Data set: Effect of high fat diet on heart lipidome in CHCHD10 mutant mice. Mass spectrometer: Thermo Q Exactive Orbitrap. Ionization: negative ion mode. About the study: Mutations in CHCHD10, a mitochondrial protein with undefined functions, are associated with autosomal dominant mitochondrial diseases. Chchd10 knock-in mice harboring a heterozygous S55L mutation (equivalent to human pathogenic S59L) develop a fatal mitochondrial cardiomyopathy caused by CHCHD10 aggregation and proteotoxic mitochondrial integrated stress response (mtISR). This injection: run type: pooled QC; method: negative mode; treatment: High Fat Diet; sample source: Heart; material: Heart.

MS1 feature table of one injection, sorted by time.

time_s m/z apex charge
861 916.480 1.2e5 -
861 346.056 9.8e4 -
861 735.479 2.0e5 -
861 1062.492 1.2e5 -
861 957.443 9.2e4 -
862 987.476 2.2e5 1
862 1055.460 1.1e5 -
862 214.383 1.1e5 -
862 917.479 1.0e5 -
862 918.549 9.4e4 -
862 793.502 5.2e5 1
862 977.476 1.4e5 -
862 881.517 1.4e5 -
863 1061.485 1.2e5 -
863 976.530 8.9e4 -
863 993.493 3.6e5 1
864 1010.481 1.6e5 -
864 841.535 1.0e5 -
864 825.549 6.7e5 -
864 915.478 1.9e5 -
865 942.495 4.8e5 1
865 928.517 8.2e4 -
865 1214.747 9.5e4 -
866 737.495 2.6e5 1
866 1165.721 2.1e5 1
866 1011.485 1.1e5 -
868 983.460 1.9e5 -
868 763.509 1.1e5 -
868 823.540 2.0e5 -
868 1307.599 9.7e4 -
868 271.045 9.2e4 -
868 895.485 8.2e4 -
868 1213.742 1.3e5 -
868 1088.496 8.9e4 -
869 878.496 2.3e5 1
869 736.492 4.8e5 -
869 967.495 2.2e5 -
869 1003.494 2.0e5 -
869 954.532 9.0e4 -
869 826.554 2.7e5 1
869 944.496 1.2e5 -
869 889.520 1.1e5 -
870 1013.492 2.6e5 1
870 887.547 2.4e5 -
870 1081.480 1.4e5 -
870 248.921 1.2e5 -
870 970.516 1.1e5 -
870 985.461 9.4e4 -
870 225.040 9.1e4 -
870 1019.509 5.1e5 1
870 941.492 3.2e5 -
870 557.457 2.0e5 -
870 1288.737 1.4e5 -
871 747.557 1.3e5 -
871 1025.463 9.0e4 -
872 1035.482 1.2e5 -
872 379.268 1.0e5 -
872 1197.748 3.7e5 1
872 768.497 2.8e5 1
872 1036.497 2.0e5 1
872 1009.477 1.2e5 -
872 634.882 1.1e5 1
872 968.512 6.8e5 1
872 849.548 5.8e5 -
872 762.501 3.6e5 -
872 828.480 3.3e5 -
872 1087.496 1.8e5 -
872 916.532 1.4e5 -
872 1289.741 1.2e5 -
872 981.506 1.2e5 1
872 1340.739 9.4e4 -
872 1004.500 8.7e4 -
873 220.886 1.6e5 -
873 236.105 9.5e4 -
873 1265.732 8.4e4 -
873 233.154 1.6e5 -
873 669.450 1.1e5 -
874 1271.747 5.7e5 1
874 776.536 3.0e5 -
874 1339.735 1.3e5 -
874 1262.721 1.2e5 1
874 896.469 8.4e4 -
874 1021.514 1.1e5 -
874 845.469 1.1e5 -
874 814.540 1.0e5 -
874 813.539 9.6e4 -
874 1082.483 9.3e4 -
874 797.534 5.8e5 -
874 892.532 1.5e5 1
874 790.537 8.6e4 -
875 829.483 1.3e5 -
875 764.500 1.2e5 1
875 925.579 1.6e5 -
875 1261.718 1.0e5 -
876 842.515 3.2e5 -
876 791.518 1.5e5 1
876 806.534 9.8e4 -
877 798.537 3.2e5 1
878 836.526 1.7e5 1
878 909.552 6.3e5 -
